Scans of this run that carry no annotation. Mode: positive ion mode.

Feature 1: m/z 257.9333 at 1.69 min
100.002=25%; 100.008=24%; 107.045=25%
108.971=26%; 115.086=25%; 142.990=34%
257.934=100%

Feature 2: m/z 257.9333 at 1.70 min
123.124=49%; 136.011=30%; 152.098=30%
163.005=56%; 181.149=61%; 181.941=35%
183.055=71%; 195.152=55%; 200.015=47%
216.926=38%; 226.126=45%; 239.283=35%
240.161=81%; 241.196=100%

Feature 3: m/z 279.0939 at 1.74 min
91.948=2%; 113.992=3%; 130.033=2%
173.895=3%; 182.893=3%; 182.944=3%
240.946=3%; 279.094=100%

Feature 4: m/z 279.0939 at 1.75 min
82.029=5%; 83.042=9%; 149.145=39%
151.174=7%; 153.127=11%; 197.163=6%
203.121=26%; 205.136=89%; 209.032=10%
218.949=29%; 237.296=12%; 244.155=9%
261.191=100%; 262.234=29%

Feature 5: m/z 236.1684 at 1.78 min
85.979=2%; 104.059=100%; 118.135=3%
132.141=6%; 133.173=1%; 151.009=2%
156.163=3%; 159.066=5%; 171.101=11%
176.063=4%; 192.195=4%; 195.034=3%
218.183=12%; 219.076=6%

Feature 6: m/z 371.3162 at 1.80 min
111.054=15%; 129.069=28%; 147.107=29%
158.915=16%; 241.089=23%; 259.143=100%
265.208=12%; 276.844=5%; 283.338=9%
309.242=20%; 311.068=6%; 312.987=10%
315.097=13%; 353.231=25%

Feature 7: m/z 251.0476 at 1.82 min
135.124=9%; 165.207=3%; 175.130=7%
180.916=5%; 191.080=8%; 193.192=7%
195.137=9%; 208.170=6%; 208.908=10%
215.235=24%; 223.233=3%; 231.177=10%
233.220=100%; 234.267=4%

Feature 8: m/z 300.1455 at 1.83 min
128.007=15%; 142.172=20%; 204.168=21%
211.158=16%; 218.066=15%; 222.019=16%
229.118=14%; 254.188=24%; 258.782=20%
262.055=16%; 264.171=36%; 265.178=32%
282.280=84%; 283.139=100%

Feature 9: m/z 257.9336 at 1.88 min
57.974=28%; 90.040=7%; 103.082=19%
155.082=8%; 156.930=11%; 164.087=25%
198.109=28%; 199.096=39%; 199.947=11%
216.094=35%; 216.866=43%; 240.110=100%
241.241=95%

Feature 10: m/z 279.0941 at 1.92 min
111.013=3%; 199.899=3%; 207.948=3%
215.060=3%; 233.922=4%; 279.094=100%

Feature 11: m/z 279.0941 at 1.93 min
124.155=5%; 125.071=6%; 149.064=10%
165.069=10%; 167.180=5%; 177.135=12%
205.133=33%; 220.111=8%; 223.058=6%
233.086=7%; 243.211=14%; 251.245=9%
261.121=100%; 262.038=6%

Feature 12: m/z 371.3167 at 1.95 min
111.060=9%; 129.036=44%; 147.011=18%
158.909=22%; 241.122=31%; 259.163=100%
285.353=6%; 309.384=10%; 310.909=9%
313.034=7%; 315.143=7%; 336.167=5%
353.375=12%; 354.228=10%

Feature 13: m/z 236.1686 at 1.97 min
104.043=100%; 118.128=4%; 151.899=3%
159.105=15%; 165.058=2%; 171.025=18%
190.093=3%; 193.071=2%; 194.141=12%
194.956=11%; 195.868=7%; 208.210=5%
218.130=40%; 219.070=9%

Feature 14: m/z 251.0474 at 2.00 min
117.101=14%; 132.981=7%; 149.113=8%
175.091=16%; 177.104=13%; 192.955=15%
195.046=8%; 205.170=18%; 209.058=42%
215.201=33%; 216.061=9%; 223.151=25%
232.137=9%; 233.162=100%

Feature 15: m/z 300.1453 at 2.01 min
109.124=10%; 111.130=16%; 128.087=6%
159.080=10%; 193.220=4%; 240.242=14%
241.174=41%; 254.273=13%; 256.165=4%
257.308=15%; 258.259=4%; 269.308=4%
282.325=100%; 283.314=84%

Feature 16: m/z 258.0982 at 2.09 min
97.052=1%; 115.002=1%; 122.963=1%
147.900=1%; 162.114=1%; 194.958=1%
217.885=1%; 237.880=1%; 258.097=100%

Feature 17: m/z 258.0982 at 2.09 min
102.108=19%; 140.088=40%; 142.106=29%
177.943=18%; 197.978=53%; 200.046=42%
214.059=20%; 216.134=27%; 225.231=18%
226.275=21%; 230.075=32%; 238.221=23%
240.110=100%; 241.121=86%

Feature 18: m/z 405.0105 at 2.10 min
97.062=19%; 177.112=11%; 247.278=6%
267.192=6%; 274.969=45%; 280.245=7%
285.080=8%; 292.997=7%; 306.921=100%
325.275=7%; 347.163=46%; 370.276=11%
387.310=18%; 388.145=9%

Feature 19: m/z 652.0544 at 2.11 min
369.029=16%; 424.995=7%; 447.701=5%
449.004=100%; 534.929=4%; 540.077=5%
553.999=6%; 572.652=6%; 617.419=7%
625.362=8%; 631.449=19%; 634.515=37%
635.461=8%; 640.369=12%

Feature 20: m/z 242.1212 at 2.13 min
127.853=1%; 134.819=1%; 189.884=1%
242.121=100%

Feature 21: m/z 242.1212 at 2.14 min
86.108=11%; 141.103=6%; 165.087=7%
170.089=5%; 181.928=10%; 183.073=11%
184.093=12%; 189.224=3%; 201.002=15%
206.197=19%; 207.187=10%; 208.231=11%
214.264=10%; 225.115=100%

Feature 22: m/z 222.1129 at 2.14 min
118.134=24%; 119.000=3%; 125.050=4%
162.025=37%; 164.045=6%; 175.998=8%
178.033=100%; 179.164=3%; 190.941=2%
194.093=8%; 204.098=19%; 205.172=5%

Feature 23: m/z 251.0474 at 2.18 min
83.075=9%; 117.097=10%; 145.134=10%
151.081=10%; 169.192=15%; 173.099=11%
195.207=10%; 205.160=16%; 209.162=19%
215.239=10%; 220.121=10%; 223.167=9%
233.103=100%; 234.042=14%

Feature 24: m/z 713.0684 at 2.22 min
215.067=14%; 382.227=5%; 383.297=6%
444.105=8%; 496.867=5%; 656.666=5%
661.433=5%; 664.468=8%; 679.946=8%
687.262=12%; 690.652=6%; 695.599=100%
696.512=22%; 701.706=17%

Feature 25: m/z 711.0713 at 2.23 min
361.273=7%; 455.384=10%; 510.606=12%
518.560=9%; 561.951=12%; 617.795=9%
623.306=7%; 645.335=12%; 665.335=9%
684.454=11%; 688.997=15%; 693.324=100%
694.366=70%; 701.996=8%

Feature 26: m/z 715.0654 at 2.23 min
265.138=18%; 477.470=16%; 503.543=12%
653.540=20%; 657.604=10%; 662.317=15%
663.447=29%; 667.645=23%; 679.544=20%
680.824=14%; 688.862=21%; 697.478=100%
698.364=18%; 706.434=17%

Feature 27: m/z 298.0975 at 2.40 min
97.104=1%; 116.142=4%; 136.014=100%
144.984=3%; 163.000=11%; 195.148=2%
239.202=3%; 240.212=4%; 245.068=1%
253.237=2%; 263.232=5%; 279.181=1%
280.224=7%; 281.149=18%

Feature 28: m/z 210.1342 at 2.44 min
107.014=40%; 122.114=2%; 148.146=1%
151.124=2%; 152.147=1%; 154.036=1%
180.090=1%; 182.205=3%; 192.241=15%
193.133=100%

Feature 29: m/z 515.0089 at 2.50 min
104.992=30%; 128.954=3%; 186.996=100%
268.999=48%

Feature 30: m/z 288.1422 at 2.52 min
129.996=6%; 151.147=9%; 181.961=7%
183.166=6%; 214.171=7%; 219.179=6%
226.089=100%; 227.923=8%; 230.223=6%
245.008=7%; 248.218=6%; 256.226=15%
270.056=82%; 271.204=22%

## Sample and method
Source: Homo sapiens
Acquired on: LTQ Orbitrap Velos
Preparation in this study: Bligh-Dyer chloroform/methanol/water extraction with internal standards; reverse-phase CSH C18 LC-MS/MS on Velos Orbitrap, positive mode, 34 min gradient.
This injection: treatment: mock infection; material: cells; strain: HEK293T-ACE2
Dataset: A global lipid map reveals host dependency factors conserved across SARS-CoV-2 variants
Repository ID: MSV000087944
